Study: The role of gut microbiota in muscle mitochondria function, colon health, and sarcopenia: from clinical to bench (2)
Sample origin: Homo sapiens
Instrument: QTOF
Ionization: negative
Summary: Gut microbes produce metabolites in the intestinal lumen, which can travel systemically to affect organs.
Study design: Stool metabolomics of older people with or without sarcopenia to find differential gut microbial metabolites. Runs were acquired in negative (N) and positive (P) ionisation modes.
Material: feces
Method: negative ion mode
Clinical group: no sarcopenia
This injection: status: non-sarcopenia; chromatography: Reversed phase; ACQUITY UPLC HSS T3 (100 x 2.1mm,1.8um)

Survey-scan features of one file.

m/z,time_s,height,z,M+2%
514.892,282,3.1e2,-,-
287.148,282,4.9e2,-,-
334.142,282,4.6e2,-,-
607.311,282,4.4e2,-,-
597.272,283,1.2e3,1,-
517.170,283,1.2e3,1,-
547.326,283,1.1e3,-,-
692.259,283,4.8e2,-,-
691.248,283,4.1e2,-,-
168.887,283,3.2e2,-,-
725.219,283,3.1e2,-,-
407.169,283,1.2e3,-,-
521.201,283,5.3e2,-,-
647.258,283,5.1e2,-,-
239.129,283,4.5e2,-,-
333.143,283,3.6e2,-,-
677.294,283,3.0e2,-,-
674.278,284,1.2e3,1,-
605.295,284,6.5e2,-,-
367.988,284,6.2e2,-,-
225.113,284,4.1e2,-,-
686.301,284,3.5e2,-,-
406.206,284,3.5e2,-,-
907.458,284,9.1e2,1,-
709.249,284,6.2e2,1,-
257.130,284,5.7e2,-,-
909.471,284,5.0e2,-,-
691.293,284,3.7e2,-,-
612.287,284,3.1e2,-,-
732.207,284,2.6e2,-,-
155.107,285,9.5e2,-,-
690.245,285,8.6e2,-,-
190.027,285,8.4e2,-,-
315.124,285,5.7e2,-,-
353.126,285,5.6e2,-,-
134.895,285,3.8e2,-,-
461.191,285,5.3e2,-,-
484.208,285,4.9e2,-,-
378.118,285,3.9e2,-,-
611.282,286,8.1e2,-,-
